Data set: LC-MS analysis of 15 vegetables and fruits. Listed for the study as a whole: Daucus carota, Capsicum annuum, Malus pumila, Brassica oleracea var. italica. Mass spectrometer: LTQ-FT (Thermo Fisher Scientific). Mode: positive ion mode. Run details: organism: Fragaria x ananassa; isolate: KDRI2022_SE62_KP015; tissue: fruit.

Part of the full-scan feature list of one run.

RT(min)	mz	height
73.28	677.021	2.6e5
73.28	671.966	1.9e5
73.28	612.646	1.7e5
73.28	776.211	9.7e4
73.28	967.426	9.0e4
73.28	751.770	8.9e4
73.28	294.112	8.6e4
73.34	675.749	2.9e5
73.34	750.205	2.5e5
73.34	614.739	2.5e5
73.34	959.682	1.5e5
73.38	650.678	2.3e5
73.38	610.568	1.0e5
73.62	476.276	2.2e5
73.62	277.179	1.4e5
73.86	286.310	9.1e4
74.13	346.331	1.2e5
74.83	476.276	1.8e5
75.99	489.357	1.3e5
76.12	518.324	3.5e5
76.76	468.308	8.7e4
77.43	518.324	1.1e6
77.96	294.143	6.2e5
78.32	478.292	4.9e5
78.42	289.121	3.0e5
79.69	478.292	6.6e5
80.08	489.357	2.9e5
80.08	471.346	1.4e5
81.05	489.357	1.1e6
81.05	471.346	8.2e5
81.05	453.336	1.6e5
81.12	301.154	1.6e5
81.72	520.339	6.8e5
83.43	520.339	2.8e6
83.43	1039.673	1.2e5
83.76	489.357	9.6e4
83.82	454.292	5.1e5
85.89	473.347	1.3e5
87.75	487.341	1.5e5
87.75	469.331	9.7e4
88.41	487.341	1.2e5
89.49	635.393	1.4e5
90.09	496.340	1.5e6
90.76	665.405	9.8e4
90.89	522.355	1.6e5
91.86	366.110	2.1e5
93.35	473.362	1.6e5
94.31	501.378	3.2e5
94.31	536.416	9.3e4
94.36	522.355	3.8e5
94.70	473.362	2.0e5
97.56	403.232	3.7e5
97.62	327.271	1.7e5
100.18	328.285	8.9e4
100.48	394.248	5.2e6
100.48	675.749	8.7e4
101.17	592.549	9.5e4
101.24	394.249	1.2e5
102.34	515.374	1.4e5
102.34	640.565	1.1e5
102.39	639.556	1.0e5
102.49	607.256	1.2e5
102.67	666.604	6.4e5
102.67	643.588	2.7e5
103.06	937.863	1.2e5
103.28	653.573	3.3e5
103.47	668.606	1.5e5
103.75	850.253	3.8e5
103.88	864.269	4.7e5
103.88	871.180	1.1e5
104.40	694.496	2.3e5
104.61	663.455	1.3e5
104.61	680.481	1.1e5
104.87	282.279	1.6e5
104.87	594.565	9.9e4
